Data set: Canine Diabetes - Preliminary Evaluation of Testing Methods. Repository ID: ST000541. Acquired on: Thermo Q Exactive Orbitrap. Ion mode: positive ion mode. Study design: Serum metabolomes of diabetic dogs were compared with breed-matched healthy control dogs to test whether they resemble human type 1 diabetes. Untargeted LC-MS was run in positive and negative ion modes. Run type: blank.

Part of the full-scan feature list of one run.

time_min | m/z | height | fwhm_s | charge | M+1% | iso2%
16.78 | 91.0081 | 3.0e5 | 1 | - | - | -
16.78 | 81.0447 | 2.4e5 | 10 | - | - | -
16.78 | 838.6218 | 8.9e4 | 5 | - | - | -
16.79 | 185.9825 | 6.8e4 | 19 | - | - | -
16.79 | 822.5962 | 1.7e5 | 67 | - | - | -
16.80 | 91.0083 | 3.6e5 | 3 | - | - | -
16.80 | 84.0574 | 1.3e5 | 1 | - | - | -
16.80 | 409.2467 | 1.3e5 | 27 | - | - | -
16.80 | 125.5293 | 1.0e5 | 3 | - | - | -
16.81 | 81.5203 | 2.6e5 | 4 | - | - | -
16.81 | 325.9367 | 8.4e4 | 26 | - | - | -
16.81 | 165.1131 | 4.0e5 | 104 | - | - | -
16.81 | 770.5924 | 1.4e5 | 38 | - | - | -
16.81 | 105.9533 | 1.1e5 | 23 | - | - | -
16.81 | 825.6163 | 9.7e4 | 7 | - | - | -
16.81 | 141.1020 | 6.6e4 | 4 | - | - | -
16.81 | 177.1131 | 1.2e5 | 44 | - | - | -
16.81 | 84.0443 | 9.6e4 | 12 | - | - | -
16.82 | 119.0895 | 7.4e4 | 16 | - | - | -
16.82 | 142.5260 | 7.0e4 | 4 | - | - | -
16.82 | 89.0080 | 2.8e5 | 2 | - | - | -
16.82 | 94.0450 | 9.6e4 | 12 | - | - | -
16.82 | 110.0230 | 2.2e5 | 2 | - | - | -
16.82 | 110.9909 | 2.0e5 | 2 | - | - | -
16.82 | 340.3475 | 1.1e5 | 4 | - | - | -
16.82 | 111.9879 | 8.8e4 | 3 | - | - | -
16.82 | 775.6023 | 6.7e4 | 5 | - | - | -
16.83 | 88.0756 | 2.1e5 | 42 | - | - | -
16.83 | 93.5030 | 8.2e4 | 2 | - | - | -
16.83 | 91.0082 | 3.1e5 | 1 | - | - | -
16.83 | 185.9891 | 2.9e5 | 194 | - | - | -
16.84 | 145.9851 | 2.6e5 | 25 | - | - | -
16.84 | 230.0043 | 1.2e5 | 22 | - | - | -
16.84 | 284.3305 | 8.1e4 | 6 | - | - | -
16.84 | 102.0548 | 7.2e4 | 12 | - | - | -
16.85 | 123.0488 | 9.5e4 | 15 | - | - | -
16.85 | 138.5410 | 1.3e5 | 13 | - | - | -
16.85 | 113.5182 | 3.7e5 | 26 | - | - | -
16.85 | 70.9910 | 1.8e5 | 3 | - | - | -
16.86 | 81.5203 | 2.9e5 | 2 | - | - | -
16.86 | 167.9982 | 8.1e4 | 21 | - | - | -
16.86 | 104.0301 | 7.4e4 | 2 | - | - | -
16.86 | 71.0604 | 1.5e5 | 14 | - | - | -
16.86 | 409.7464 | 6.8e4 | 2 | - | - | -
16.86 | 83.0811 | 9.3e4 | 4 | - | - | -
16.87 | 110.0230 | 1.8e5 | 1 | - | - | -
16.87 | 182.0221 | 1.7e5 | 23 | - | - | -
16.87 | 84.0575 | 1.5e5 | 4 | - | - | -
16.87 | 92.0063 | 1.4e5 | 6 | - | - | -
16.87 | 188.9780 | 3.3e5 | 122 | - | - | -
16.87 | 181.0140 | 2.7e5 | 97 | - | - | -
16.87 | 824.6146 | 1.8e5 | 36 | - | - | -
16.87 | 114.5181 | 7.3e4 | 4 | - | - | -
16.87 | 224.0113 | 7.0e4 | 2 | - | - | -
16.87 | 125.0820 | 4.8e5 | 130 | - | - | -
16.87 | 772.5837 | 1.5e5 | 28 | 1 | 59 | -
16.87 | 116.5239 | 9.9e4 | 14 | - | - | -
16.88 | 92.5031 | 3.0e5 | 12 | - | - | -
16.88 | 103.9550 | 2.2e5 | 31 | - | - | -
16.88 | 70.9909 | 1.8e5 | 2 | - | - | -
16.88 | 83.0413 | 9.1e4 | 4 | - | - | -
16.88 | 837.6176 | 2.7e5 | 49 | - | - | -
16.88 | 111.0530 | 2.0e5 | 1 | - | - | -
16.88 | 183.0096 | 1.1e5 | 25 | - | - | -
16.88 | 406.7472 | 1.0e5 | 5 | - | - | -
16.88 | 229.0098 | 9.1e4 | 18 | - | - | -
16.88 | 789.6081 | 7.6e4 | 4 | - | - | -
16.88 | 171.1488 | 3.0e5 | 577 | 1 | 14 | -
16.88 | 81.5203 | 2.6e5 | 1 | - | - | -
16.88 | 94.0650 | 1.8e5 | 17 | - | - | -
16.88 | 130.5332 | 1.6e5 | 18 | - | - | -
16.88 | 793.5932 | 1.5e5 | 65 | - | - | -
16.88 | 187.9834 | 1.4e5 | 94 | - | - | -
16.88 | 190.9778 | 1.1e5 | 24 | - | - | -
16.89 | 89.0080 | 3.0e5 | 4 | - | - | -
16.89 | 139.0976 | 6.7e4 | 11 | - | - | -
16.89 | 152.0464 | 1.8e5 | 17 | - | - | -
16.89 | 734.5672 | 7.5e4 | 10 | - | - | -
16.89 | 110.9900 | 2.4e5 | 2 | - | - | -
16.89 | 131.4936 | 9.5e4 | 7 | - | - | -
16.89 | 111.9872 | 8.7e4 | 1 | - | - | -
16.89 | 775.6022 | 6.8e4 | 5 | - | - | -
16.90 | 81.5203 | 2.4e5 | 1 | - | - | -
16.90 | 134.0317 | 1.7e5 | 21 | - | - | -
16.90 | 134.5295 | 3.7e5 | 22 | - | - | -
16.90 | 91.0083 | 3.2e5 | 2 | - | - | -
16.90 | 248.1698 | 1.9e5 | 33 | - | - | -
16.90 | 84.0575 | 1.6e5 | 2 | - | - | -
16.90 | 792.5899 | 2.8e5 | 79 | - | - | -
16.91 | 206.1396 | 8.8e4 | 11 | - | - | -
16.91 | 184.0174 | 7.1e4 | 7 | - | - | -
16.91 | 90.9766 | 1.7e5 | 96 | - | - | -
16.91 | 100.1120 | 8.4e4 | 8 | - | - | -
16.92 | 141.9830 | 2.5e5 | 244 | - | - | -
16.92 | 110.9884 | 2.4e5 | 1 | - | - | -
16.92 | 84.0574 | 1.8e5 | 1 | - | - | -
16.92 | 96.0554 | 6.6e4 | 3 | - | - | -
16.92 | 70.9909 | 1.7e5 | 2 | - | - | -
16.92 | 106.0455 | 1.6e5 | 20 | - | - | -
16.92 | 108.0807 | 1.6e5 | 17 | - | - | -
16.92 | 770.6010 | 1.4e5 | 2 | - | - | -
16.92 | 330.2029 | 8.9e4 | 22 | - | - | -
16.93 | 89.5065 | 4.9e5 | 3 | - | - | -
16.93 | 123.0914 | 3.1e5 | 34 | - | - | -
16.93 | 133.0756 | 1.0e5 | 11 | - | - | -
16.93 | 821.6188 | 9.1e4 | 5 | - | - | -
16.93 | 83.0798 | 1.0e5 | 8 | - | - | -
16.93 | 93.5031 | 8.2e4 | 4 | - | - | -
16.93 | 504.3445 | 6.6e4 | 2 | - | - | -
16.93 | 104.1068 | 8.0e4 | 7 | - | - | -
16.94 | 91.0083 | 2.9e5 | 1 | - | - | -
16.94 | 89.5065 | 4.4e5 | 1 | - | - | -
16.94 | 102.5354 | 1.9e5 | 27 | - | - | -
16.94 | 89.0080 | 2.9e5 | 3 | - | - | -
16.94 | 81.5204 | 2.4e5 | 3 | - | - | -
16.94 | 141.5280 | 1.7e5 | 20 | - | - | -
16.94 | 112.0484 | 1.0e5 | 12 | - | - | -
16.94 | 131.5721 | 1.0e5 | 15 | - | - | -
16.94 | 72.0808 | 9.7e4 | 15 | - | - | -
16.95 | 91.0082 | 3.1e5 | 2 | - | - | -
16.95 | 217.9790 | 9.9e4 | 19 | - | - | -
16.95 | 92.0063 | 9.5e4 | 2 | - | - | -
16.95 | 130.0348 | 8.8e4 | 3 | - | - | -
16.95 | 84.0575 | 1.5e5 | 3 | - | - | -
16.96 | 770.5906 | 1.2e5 | 3 | - | - | -
16.96 | 111.9859 | 9.6e4 | 2 | - | - | -
16.96 | 270.3147 | 2.0e5 | 5 | 1 | 18 | -
16.96 | 757.5556 | 1.4e5 | 24 | - | - | -
16.96 | 81.5203 | 2.3e5 | 3 | - | - | -
16.96 | 131.4935 | 9.1e4 | 2 | - | - | -
16.96 | 212.1178 | 8.5e4 | 6 | - | - | -
16.96 | 478.3286 | 7.7e4 | 2 | - | - | -
16.96 | 228.2680 | 6.9e4 | 3 | - | - | -
16.97 | 114.0912 | 1.3e5 | 28 | - | - | -
16.97 | 289.1765 | 7.9e4 | 7 | - | - | -
16.97 | 89.5065 | 4.7e5 | 1 | - | - | -
16.97 | 74.0964 | 1.8e5 | 18 | - | - | -
16.97 | 70.9909 | 1.6e5 | 3 | - | - | -
16.97 | 111.0662 | 1.4e5 | 20 | - | - | -
16.97 | 92.0063 | 1.1e5 | 2 | - | - | -
16.97 | 100.0756 | 8.6e4 | 18 | - | - | -
16.97 | 153.0442 | 8.0e4 | 13 | - | - | -
16.97 | 750.5900 | 7.1e4 | 7 | - | - | -
16.98 | 111.0513 | 2.4e5 | 3 | - | - | -
16.98 | 227.0155 | 1.8e5 | 23 | - | - | -
16.98 | 215.9828 | 1.5e5 | 19 | - | - | -
16.98 | 823.6009 | 9.5e4 | 19 | - | - | -
16.98 | 442.4068 | 7.9e4 | 11 | 1 | 46 | -
16.98 | 831.5684 | 7.6e4 | 5 | - | - | -
16.98 | 114.5182 | 7.6e4 | 2 | - | - | -
16.98 | 162.1023 | 6.9e4 | 3 | - | - | -
16.98 | 92.5031 | 2.2e5 | 1 | - | - | -
16.98 | 144.1129 | 7.7e4 | 11 | - | - | -
16.99 | 749.5866 | 2.5e5 | 23 | - | - | -
16.99 | 703.5717 | 1.2e5 | 8 | 1 | 51 | -
16.99 | 174.9564 | 9.5e4 | 29 | - | - | -
16.99 | 790.5708 | 6.8e4 | 3 | - | - | -
16.99 | 836.6116 | 4.9e5 | 140 | - | - | -
16.99 | 788.6046 | 3.6e5 | 55 | - | - | -
16.99 | 804.5512 | 3.0e5 | 8 | - | - | -
16.99 | 742.5735 | 2.1e5 | 15 | - | - | -
16.99 | 122.0963 | 2.0e5 | 27 | - | - | -
16.99 | 774.5978 | 1.5e5 | 23 | - | - | -
16.99 | 830.5653 | 1.3e5 | 10 | - | - | -
16.99 | 98.9607 | 7.5e4 | 3 | - | - | -
16.99 | 409.7452 | 6.6e4 | 1 | - | - | -
16.99 | 91.0084 | 2.9e5 | 2 | - | - | -
16.99 | 70.9910 | 1.3e5 | 1 | - | - | -
16.99 | 353.2184 | 1.2e5 | 15 | - | - | -
16.99 | 137.1071 | 1.1e5 | 18 | - | - | -
16.99 | 140.0680 | 1.1e5 | 13 | - | - | -
16.99 | 131.4931 | 9.0e4 | 2 | - | - | -
16.99 | 821.5893 | 6.8e4 | 4 | - | - | -
17.00 | 111.0382 | 3.5e5 | 2 | - | - | -
17.00 | 102.0657 | 1.7e5 | 20 | - | - | -
17.00 | 143.9583 | 2.7e5 | 201 | - | - | -
17.00 | 230.1394 | 9.8e4 | 27 | - | - | -
17.00 | 102.1276 | 9.7e4 | 16 | - | - | -
17.01 | 83.0800 | 1.2e5 | 5 | - | - | -
17.01 | 119.0814 | 2.1e5 | 8 | - | - | -
17.01 | 169.0843 | 2.1e5 | 3 | - | - | -
17.01 | 177.0768 | 2.0e5 | 4 | - | - | -
17.01 | 127.0863 | 1.7e5 | 3 | - | - | -
17.01 | 86.0600 | 1.3e5 | 4 | - | - | -
17.01 | 76.0393 | 9.6e4 | 2 | - | - | -
17.01 | 75.0553 | 7.1e4 | 1 | - | - | -
17.02 | 114.0681 | 2.4e5 | 3 | - | - | -
17.02 | 147.0664 | 2.2e5 | 5 | - | - | -
17.02 | 175.0980 | 2.0e5 | 1 | - | - | -
17.02 | 206.0793 | 7.4e4 | 3 | - | - | -
17.02 | 138.1023 | 5.0e5 | 4 | - | - | -
17.02 | 154.0974 | 3.6e5 | 3 | - | - | -
17.02 | 162.0902 | 3.0e5 | 4 | - | - | -
17.02 | 181.1077 | 2.7e5 | 3 | - | - | -
17.02 | 165.0773 | 2.2e5 | 4 | - | - | -
17.02 | 150.1026 | 1.6e5 | 4 | - | - | -
17.02 | 97.0634 | 1.6e5 | 6 | - | - | -
17.02 | 188.0929 | 1.3e5 | 4 | - | - | -
17.02 | 112.0869 | 1.3e5 | 3 | - | - | -
17.02 | 146.0711 | 9.6e4 | 4 | - | - | -
17.02 | 139.0738 | 2.6e5 | 4 | - | - | -
17.02 | 156.0764 | 8.0e4 | 4 | - | - | -
17.02 | 187.0972 | 8.0e4 | 4 | - | - | -
17.02 | 195.0870 | 7.0e4 | 2 | - | - | -
17.03 | 136.0503 | 4.5e5 | 4 | - | - | -
17.03 | 178.0845 | 2.9e5 | 4 | - | - | -
17.03 | 141.0657 | 2.1e5 | 4 | - | - | -
17.03 | 200.0925 | 3.7e5 | 4 | - | - | -
17.03 | 159.0662 | 3.1e5 | 5 | - | - | -
17.03 | 109.0396 | 2.6e5 | 5 | - | - | -
17.03 | 129.0653 | 1.4e5 | 4 | - | - | -
17.03 | 72.0682 | 1.4e5 | 5 | - | - | -
17.03 | 83.0401 | 1.2e5 | 2 | - | - | -
17.03 | 233.1261 | 1.1e5 | 3 | - | - | -
17.03 | 194.1158 | 3.6e5 | 3 | 1 | 10 | -
17.03 | 80.0495 | 2.1e5 | 5 | - | - | -
17.03 | 161.0943 | 1.9e5 | 3 | - | - | -
17.03 | 100.0522 | 1.9e5 | 5 | - | - | -
17.03 | 135.0666 | 1.8e5 | 3 | - | - | -
17.03 | 119.0603 | 1.4e5 | 7 | - | - | -
17.03 | 214.1081 | 8.5e4 | 4 | - | - | -
17.04 | 150.0899 | 2.0e5 | 5 | - | - | -
17.04 | 164.1058 | 1.1e5 | 3 | - | - | -
17.04 | 85.0524 | 1.0e5 | 7 | - | - | -
17.04 | 84.0443 | 3.6e5 | 5 | - | - | -
17.04 | 173.0819 | 1.8e5 | 6 | - | - | -
17.05 | 193.1581 | 1.9e5 | 7 | - | - | -
17.05 | 191.1425 | 7.3e4 | 6 | - | - | -
17.05 | 189.1132 | 4.1e5 | 5 | - | - | -
17.05 | 191.0921 | 3.2e5 | 5 | - | - | -
17.05 | 166.0852 | 3.0e5 | 5 | - | - | -
17.05 | 115.0499 | 2.6e5 | 7 | - | - | -
17.05 | 79.0416 | 2.0e5 | 4 | - | - | -
17.05 | 175.1478 | 1.0e5 | 3 | - | - | -
17.05 | 90.0549 | 9.5e4 | 4 | - | - | -
17.05 | 83.0814 | 8.3e4 | 3 | - | - | -
17.05 | 199.1688 | 6.9e4 | 6 | - | - | -
17.05 | 215.1160 | 4.2e5 | 5 | - | - | -
17.05 | 207.1191 | 9.1e4 | 3 | - | - | -
17.05 | 221.1223 | 8.9e4 | 5 | - | - | -
17.05 | 216.1231 | 7.3e4 | 4 | - | - | -
17.05 | 154.0609 | 6.6e4 | 1 | - | - | -
17.06 | 109.0632 | 4.3e5 | 5 | - | - | -
17.06 | 181.0984 | 7.7e4 | 6 | - | - | -
17.06 | 83.0411 | 6.8e4 | 2 | - | - | -
17.06 | 106.0399 | 1.2e5 | 6 | - | - | -
17.06 | 85.0759 | 1.1e5 | 6 | - | - | -
17.06 | 124.1215 | 9.4e4 | 2 | - | - | -
17.06 | 120.0678 | 8.8e4 | 4 | - | - | -
17.06 | 152.1055 | 6.9e4 | 2 | - | - | -
17.07 | 82.0417 | 2.1e5 | 5 | - | - | -
17.07 | 122.0473 | 2.2e5 | 4 | - | - | -
17.07 | 157.1219 | 8.6e4 | 5 | - | - | -
17.07 | 177.1020 | 2.4e5 | 7 | - | - | -
17.07 | 137.0942 | 2.1e5 | 10 | - | - | -
17.07 | 180.0890 | 2.1e5 | 7 | - | - | -
17.07 | 164.1004 | 2.0e5 | 7 | - | - | -
17.07 | 135.1166 | 2.0e5 | 7 | - | - | -
17.07 | 225.0975 | 1.7e5 | 7 | - | - | -
17.07 | 195.1738 | 1.5e5 | 6 | - | - | -
17.07 | 248.1133 | 1.5e5 | 5 | - | - | -
17.07 | 230.1352 | 1.0e5 | 3 | - | - | -
17.07 | 154.0862 | 6.9e4 | 5 | - | - | -
17.08 | 199.0848 | 1.2e5 | 5 | - | - | -
17.08 | 127.0631 | 7.7e4 | 3 | - | - | -
17.08 | 104.0368 | 7.5e4 | 2 | - | - | -
17.08 | 106.0525 | 2.0e5 | 6 | - | - | -
17.08 | 175.0863 | 1.4e5 | 5 | - | - | -
17.08 | 154.1304 | 1.1e5 | 7 | - | - | -
17.09 | 134.0601 | 9.9e4 | 7 | - | - | -
17.09 | 124.0762 | 3.8e5 | 8 | - | - | -
17.09 | 85.0647 | 1.2e5 | 2 | - | - | -
17.10 | 95.0854 | 1.8e5 | 9 | - | - | -
17.10 | 169.1582 | 7.4e4 | 4 | - | - | -
17.10 | 166.0608 | 2.2e5 | 8 | - | - | -
17.10 | 168.0891 | 1.3e5 | 7 | - | - | -
17.10 | 166.1083 | 1.4e5 | 6 | - | - | -
17.11 | 108.0380 | 1.6e5 | 6 | - | - | -
17.11 | 109.0650 | 1.4e5 | 3 | - | - | -
17.11 | 81.0258 | 1.4e5 | 5 | - | - | -
17.11 | 155.1423 | 7.6e4 | 12 | - | - | -
17.11 | 109.1009 | 2.3e5 | 14 | - | - | -
17.11 | 148.0744 | 1.9e5 | 12 | - | - | -
17.11 | 81.0698 | 6.8e4 | 8 | - | - | -
17.11 | 127.1115 | 2.2e5 | 11 | - | - | -
17.12 | 148.0819 | 1.0e5 | 10 | - | - | -
17.13 | 113.0960 | 2.1e5 | 12 | - | - | -
17.13 | 149.0347 | 9.3e4 | 4 | - | - | -
17.15 | 99.0508 | 1.2e5 | 3 | - | - | -
17.15 | 207.0870 | 9.7e4 | 9 | - | - | -
17.15 | 178.1076 | 7.6e4 | 6 | - | - | -
17.15 | 123.1163 | 1.6e5 | 6 | - | - | -
17.16 | 135.0362 | 1.1e5 | 3 | - | - | -
17.16 | 161.0253 | 7.7e4 | 2 | - | - | -
17.16 | 149.0315 | 7.0e4 | 2 | - | - | -
17.16 | 150.0658 | 2.8e5 | 7 | - | - | -
17.16 | 161.1347 | 1.1e5 | 2 | - | - | -
17.16 | 151.0880 | 8.6e4 | 5 | - | - | -
17.16 | 125.0343 | 8.3e4 | 6 | - | - | -
17.17 | 149.1309 | 1.1e5 | 7 | - | - | -
17.18 | 135.0382 | 1.4e5 | 2 | - | - | -
17.18 | 153.0768 | 8.2e4 | 6 | - | - | -
17.20 | 71.0366 | 2.4e5 | 2 | - | - | -
17.21 | 135.0347 | 1.2e5 | 3 | - | - | -
17.21 | 161.0248 | 8.4e4 | 2 | - | - | -
17.22 | 83.0560 | 9.3e4 | 1 | - | - | -
17.24 | 91.0290 | 4.4e5 | 3 | - | - | -
17.24 | 124.0632 | 1.7e5 | 3 | - | - | -
17.24 | 95.0496 | 1.4e5 | 3 | - | - | -
17.24 | 85.0520 | 1.3e5 | 5 | - | - | -
17.24 | 80.0325 | 1.1e5 | 3 | - | - | -
17.24 | 118.0522 | 9.8e4 | 5 | - | - | -
17.24 | 150.0789 | 4.5e5 | 12 | - | - | -
17.24 | 175.0980 | 2.2e5 | 7 | - | - | -
17.24 | 177.0889 | 7.1e4 | 1 | - | - | -
17.24 | 79.0416 | 6.8e4 | 1 | - | - | -
17.26 | 86.0365 | 6.9e4 | 3 | - | - | -
17.27 | 152.0815 | 3.8e5 | 6 | - | - | -
17.27 | 97.0395 | 2.7e5 | 4 | - | - | -
17.27 | 70.0288 | 1.1e5 | 8 | - | - | -
17.32 | 135.1213 | 7.9e4 | 2 | - | - | -
17.36 | 86.0235 | 1.9e5 | 5 | - | - | -
17.37 | 91.0290 | 1.9e5 | 5 | - | - | -
17.39 | 97.0395 | 1.7e5 | 7 | 1 | 3 | -
17.43 | 83.0854 | 8.8e4 | 6 | - | - | -
17.46 | 86.0235 | 2.9e5 | 6 | - | - | -
